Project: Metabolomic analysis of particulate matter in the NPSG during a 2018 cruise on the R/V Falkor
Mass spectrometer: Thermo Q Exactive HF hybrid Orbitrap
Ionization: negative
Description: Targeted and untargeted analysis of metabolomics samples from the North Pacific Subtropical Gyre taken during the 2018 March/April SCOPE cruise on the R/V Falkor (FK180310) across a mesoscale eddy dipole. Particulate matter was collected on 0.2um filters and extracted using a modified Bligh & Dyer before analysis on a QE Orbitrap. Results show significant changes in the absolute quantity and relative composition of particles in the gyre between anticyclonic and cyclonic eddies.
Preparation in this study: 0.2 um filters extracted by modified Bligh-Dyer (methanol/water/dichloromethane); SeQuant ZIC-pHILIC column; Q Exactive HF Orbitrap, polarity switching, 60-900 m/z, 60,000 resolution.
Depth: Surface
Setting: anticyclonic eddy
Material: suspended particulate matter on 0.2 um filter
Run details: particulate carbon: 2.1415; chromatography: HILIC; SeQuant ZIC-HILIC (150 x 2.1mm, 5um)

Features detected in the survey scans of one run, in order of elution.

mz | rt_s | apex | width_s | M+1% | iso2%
93.045 | 186 | 3.2e5 | 20 | - | -
60.957 | 186 | 2.9e5 | 58 | - | -
122.060 | 186 | 1.4e5 | 13 | - | -
169.069 | 187 | 1.9e5 | 16 | - | -
97.065 | 188 | 3.6e5 | 201 | - | -
60.974 | 190 | 1.8e5 | 22 | - | -
363.166 | 190 | 1.7e5 | 20 | - | -
403.198 | 190 | 9.1e4 | 10 | - | -
61.027 | 191 | 2.8e5 | 7 | - | -
185.118 | 191 | 1.3e5 | 15 | - | -
145.086 | 191 | 1.1e5 | 7 | - | -
149.994 | 191 | 2.7e5 | 137 | - | -
196.910 | 191 | 2.4e5 | 6 | - | -
405.213 | 191 | 1.5e5 | 21 | - | -
117.018 | 191 | 1.3e5 | 13 | - | -
60.869 | 192 | 5.3e5 | 17 | - | -
96.976 | 192 | 3.1e5 | 129 | - | -
431.228 | 192 | 1.2e5 | 15 | - | -
78.918 | 192 | 1.1e5 | 7 | - | -
172.976 | 192 | 1.0e5 | 7 | - | -
325.184 | 193 | 1.6e5 | 50 | - | -
227.342 | 195 | 2.7e5 | 23 | - | -
61.009 | 195 | 2.0e5 | 44 | - | -
199.133 | 195 | 1.6e5 | 19 | - | -
336.328 | 196 | 1.5e5 | 16 | - | -
60.869 | 199 | 6.4e5 | 5 | - | -
311.169 | 199 | 1.7e5 | 36 | - | -
61.002 | 200 | 2.9e5 | 6 | - | -
166.050 | 200 | 1.0e5 | 5 | - | -
373.187 | 201 | 1.8e5 | 136 | - | -
119.034 | 201 | 1.1e5 | 7 | - | -
393.214 | 201 | 1.0e5 | 11 | - | -
105.045 | 201 | 6.2e5 | 5 | - | -
121.051 | 201 | 5.9e5 | 4 | - | -
130.040 | 201 | 5.9e5 | 5 | - | -
120.056 | 201 | 5.8e5 | 8 | - | -
118.040 | 201 | 4.5e5 | 15 | - | -
171.067 | 201 | 4.3e5 | 5 | - | -
148.051 | 201 | 3.9e5 | 5 | - | -
133.051 | 201 | 3.0e5 | 5 | - | -
147.066 | 201 | 2.4e5 | 3 | - | -
60.016 | 201 | 1.5e5 | 44 | - | -
93.008 | 201 | 1.5e5 | 5 | - | -
239.140 | 202 | 1.6e5 | 102 | - | -
158.007 | 202 | 1.3e5 | 12 | - | -
129.060 | 202 | 1.3e5 | 11 | - | -
96.969 | 202 | 1.2e5 | 13 | - | -
291.145 | 203 | 3.8e5 | 107 | - | -
61.027 | 203 | 2.5e5 | 13 | - | -
365.182 | 203 | 1.5e5 | 15 | - | -
345.156 | 203 | 1.5e5 | 33 | - | -
317.125 | 203 | 1.4e5 | 14 | - | -
225.113 | 203 | 1.2e5 | 17 | - | -
148.961 | 203 | 1.1e5 | 12 | - | -
471.943 | 204 | 2.4e5 | 5 | - | -
122.035 | 204 | 2.2e5 | 11 | - | -
194.075 | 204 | 2.1e5 | 18 | - | -
103.039 | 204 | 2.1e5 | 12 | - | -
319.140 | 204 | 1.4e5 | 68 | - | -
331.140 | 204 | 1.4e5 | 31 | - | -
125.034 | 204 | 9.8e4 | 6 | - | -
92.024 | 205 | 4.5e5 | 8 | - | -
65.013 | 205 | 3.7e5 | 5 | - | -
123.055 | 205 | 3.7e5 | 7 | - | -
68.013 | 205 | 3.6e5 | 6 | - | -
65.997 | 205 | 3.1e5 | 6 | - | -
136.051 | 205 | 2.9e5 | 5 | - | -
243.087 | 205 | 2.0e5 | 23 | - | -
107.024 | 205 | 1.7e5 | 12 | - | -
96.008 | 205 | 1.6e5 | 16 | - | -
110.035 | 205 | 1.6e5 | 5 | - | -
95.024 | 205 | 1.5e5 | 5 | - | -
283.119 | 205 | 1.3e5 | 15 | - | -
189.113 | 205 | 1.1e5 | 9 | - | -
343.176 | 205 | 9.8e4 | 7 | - | -
111.055 | 206 | 1.6e5 | 6 | - | -
125.060 | 206 | 1.4e5 | 53 | - | -
260.122 | 206 | 1.2e5 | 6 | - | -
127.075 | 207 | 1.2e5 | 20 | - | -
249.098 | 208 | 1.8e5 | 75 | - | -
261.098 | 208 | 1.7e5 | 40 | - | -
287.150 | 208 | 1.4e5 | 16 | - | -
357.192 | 208 | 1.1e5 | 5 | - | -
150.055 | 208 | 1.1e5 | 20 | - | -
168.004 | 209 | 2.5e5 | 79 | - | -
245.139 | 209 | 1.9e5 | 71 | - | -
299.114 | 209 | 1.6e5 | 14 | - | -
293.125 | 209 | 1.4e5 | 22 | - | -
560.876 | 209 | 1.3e5 | 16 | - | -
78.918 | 209 | 1.1e5 | 11 | - | -
278.133 | 210 | 2.0e5 | 29 | - | -
61.005 | 210 | 1.2e5 | 7 | - | -
117.018 | 210 | 1.1e5 | 19 | - | -
92.024 | 211 | 5.7e5 | 13 | - | -
82.040 | 211 | 4.7e5 | 5 | - | -
163.062 | 211 | 3.7e5 | 10 | - | -
175.061 | 211 | 3.6e5 | 23 | - | -
150.066 | 211 | 3.1e5 | 9 | - | -
61.027 | 211 | 2.6e5 | 11 | - | -
124.051 | 211 | 2.4e5 | 12 | - | -
186.006 | 211 | 1.7e5 | 17 | - | -
135.970 | 211 | 6.6e5 | 355 | - | -
82.029 | 211 | 4.6e5 | 7 | - | -
100.039 | 211 | 1.6e5 | 11 | - | -
247.082 | 211 | 1.3e5 | 26 | - | -
138.019 | 211 | 1.3e5 | 16 | - | -
447.224 | 211 | 1.2e5 | 12 | - | -
74.024 | 212 | 1.3e5 | 6 | - | -
120.056 | 213 | 4.1e5 | 7 | - | -
319.140 | 213 | 1.3e5 | 5 | - | -
225.113 | 213 | 1.1e5 | 15 | - | -
229.072 | 213 | 1.1e5 | 5 | - | -
60.869 | 214 | 6.6e5 | 30 | - | -
363.166 | 214 | 2.0e5 | 29 | - | -
227.343 | 215 | 1.8e5 | 23 | - | -
266.090 | 215 | 1.5e5 | 8 | - | -
271.075 | 215 | 1.3e5 | 14 | - | -
119.034 | 215 | 1.3e5 | 17 | - | -
277.166 | 217 | 1.7e5 | 75 | - | -
290.133 | 217 | 1.4e5 | 14 | - | -
61.010 | 217 | 1.3e5 | 5 | - | -
153.091 | 217 | 1.2e5 | 8 | - | -
129.018 | 218 | 4.2e5 | 198 | - | -
110.975 | 218 | 3.5e5 | 13 | - | -
61.027 | 218 | 2.6e5 | 8 | - | -
305.124 | 218 | 2.4e5 | 30 | - | -
349.187 | 219 | 1.2e5 | 12 | - | -
166.050 | 219 | 1.2e5 | 20 | - | -
123.044 | 219 | 1.1e5 | 9 | - | -
329.161 | 220 | 1.5e5 | 47 | - | -
185.118 | 220 | 1.4e5 | 29 | - | -
115.039 | 221 | 3.5e5 | 68 | - | -
60.979 | 221 | 1.6e5 | 12 | - | -
124.998 | 221 | 1.4e5 | 31 | - | -
215.165 | 221 | 1.4e5 | 48 | - | -
151.039 | 221 | 1.2e5 | 7 | - | -
189.112 | 221 | 1.1e5 | 12 | - | -
317.124 | 221 | 9.0e4 | 7 | - | -
200.173 | 221 | 1.5e5 | 18 | - | -
193.066 | 221 | 1.0e5 | 14 | - | -
61.036 | 222 | 2.1e5 | 14 | - | -
361.187 | 222 | 1.1e5 | 21 | - | -
65.997 | 223 | 1.8e5 | 7 | - | -
138.066 | 223 | 1.5e5 | 5 | - | -
231.123 | 223 | 1.0e5 | 6 | - | -
365.182 | 224 | 1.1e5 | 7 | - | -
122.060 | 224 | 9.4e4 | 8 | - | -
105.959 | 225 | 4.7e5 | 73 | - | -
205.108 | 225 | 1.0e5 | 11 | - | -
213.113 | 226 | 1.1e5 | 9 | - | -
61.010 | 227 | 1.2e5 | 8 | - | -
449.240 | 227 | 1.2e5 | 12 | - | -
357.192 | 227 | 1.1e5 | 5 | - | -
150.066 | 228 | 3.0e5 | 8 | - | -
219.124 | 228 | 2.8e5 | 118 | - | -
319.140 | 228 | 1.4e5 | 51 | - | -
95.024 | 228 | 1.4e5 | 7 | - | -
125.899 | 228 | 1.1e5 | 16 | - | -
146.071 | 228 | 1.1e5 | 8 | - | -
100.039 | 228 | 1.0e5 | 6 | - | -
60.957 | 229 | 2.6e5 | 18 | - | -
61.009 | 229 | 1.8e5 | 47 | - | -
246.930 | 229 | 1.7e5 | 27 | - | -
389.182 | 229 | 1.7e5 | 25 | - | -
334.160 | 229 | 9.4e4 | 5 | - | -
290.133 | 230 | 1.5e5 | 5 | - | -
124.051 | 230 | 1.2e5 | 9 | - | -
118.040 | 231 | 2.5e5 | 9 | - | -
172.976 | 231 | 9.2e4 | 5 | - | -
313.129 | 231 | 9.0e4 | 10 | - | -
84.950 | 231 | 1.1e5 | 13 | - | -
137.044 | 232 | 1.7e5 | 18 | - | -
94.029 | 232 | 1.3e5 | 14 | - | -
167.071 | 232 | 1.0e5 | 11 | - | -
150.055 | 232 | 8.8e4 | 5 | - | -
82.953 | 233 | 3.8e5 | 14 | - | -
60.957 | 234 | 2.1e5 | 6 | - | -
227.092 | 234 | 1.6e5 | 115 | - | -
260.122 | 234 | 1.2e5 | 11 | - | -
205.108 | 234 | 1.1e5 | 4 | - | -
162.959 | 234 | 9.8e4 | 6 | - | -
61.017 | 235 | 6.2e5 | 15 | - | -
61.027 | 235 | 2.7e5 | 23 | - | -
60.869 | 236 | 6.3e5 | 8 | - | -
157.051 | 236 | 4.7e5 | 5 | - | -
105.045 | 236 | 4.3e5 | 4 | - | -
163.061 | 236 | 3.7e5 | 7 | - | -
171.067 | 236 | 3.7e5 | 5 | - | -
136.051 | 236 | 2.8e5 | 5 | - | -
147.066 | 236 | 2.4e5 | 7 | - | -
471.943 | 236 | 2.3e5 | 7 | - | -
111.055 | 236 | 2.2e5 | 6 | - | -
65.997 | 236 | 1.9e5 | 4 | - | -
311.169 | 237 | 1.6e5 | 37 | - | -
199.061 | 237 | 1.3e5 | 7 | - | -
349.187 | 237 | 1.1e5 | 10 | - | -
205.159 | 237 | 1.1e5 | 11 | - | -
299.114 | 237 | 1.1e5 | 8 | - | -
93.000 | 238 | 3.2e5 | 13 | - | -
61.017 | 238 | 3.0e5 | 9 | - | -
